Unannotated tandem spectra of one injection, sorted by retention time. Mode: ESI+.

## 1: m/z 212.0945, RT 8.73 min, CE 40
54.086 ... 93
55.068 ... 86
57.268 ... 100
82.798 ... 95
144.459 ... 86

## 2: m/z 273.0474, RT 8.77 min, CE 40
102.030 ... 46
124.040 ... 56
152.003 ... 47
157.081 ... 63
189.927 ... 53
220.940 ... 89
220.963 ... 100

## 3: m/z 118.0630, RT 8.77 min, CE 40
55.055 ... 22
57.058 ... 2
72.081 ... 100

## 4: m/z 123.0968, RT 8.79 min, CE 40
58.065 ... 16
70.085 ... 5
76.089 ... 100
77.092 ... 10
107.105 ... 5

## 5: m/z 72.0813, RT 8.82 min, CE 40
50.123 ... 3
51.291 ... 4
54.043 ... 4
55.055 ... 7
56.058 ... 100
57.054 ... 3
57.058 ... 8
58.061 ... 19

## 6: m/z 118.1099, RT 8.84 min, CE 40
55.055 ... 19
72.081 ... 100

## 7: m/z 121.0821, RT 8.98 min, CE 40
74.079 ... 100

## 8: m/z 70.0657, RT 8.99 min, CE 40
55.992 ... 1
68.050 ... 2
70.066 ... 100

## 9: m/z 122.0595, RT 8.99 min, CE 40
75.076 ... 100

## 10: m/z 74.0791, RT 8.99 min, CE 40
72.064 ... 1
74.079 ... 100

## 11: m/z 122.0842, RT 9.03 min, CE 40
75.076 ... 100
122.085 ... 20

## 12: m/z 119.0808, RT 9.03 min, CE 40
72.072 ... 100
73.085 ... 2
119.081 ... 16

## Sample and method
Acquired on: Thermo Q Exactive Orbitrap
Preparation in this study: DMEM plus 10% FBS, with or without 0.2 mM hydrogen peroxide for 30 min, frozen, extracted with methanol plus amino acid internal standards, dried, reconstituted. ZIC-pHILIC column, Q Exactive Orbitrap.
This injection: material: DMEM with 10% fetal bovine serum; run type: medium control; group: +DON; chromatography: HILIC; SeQuant ZIC-pHILIC 5um polymer, 150x2.1mm
Title: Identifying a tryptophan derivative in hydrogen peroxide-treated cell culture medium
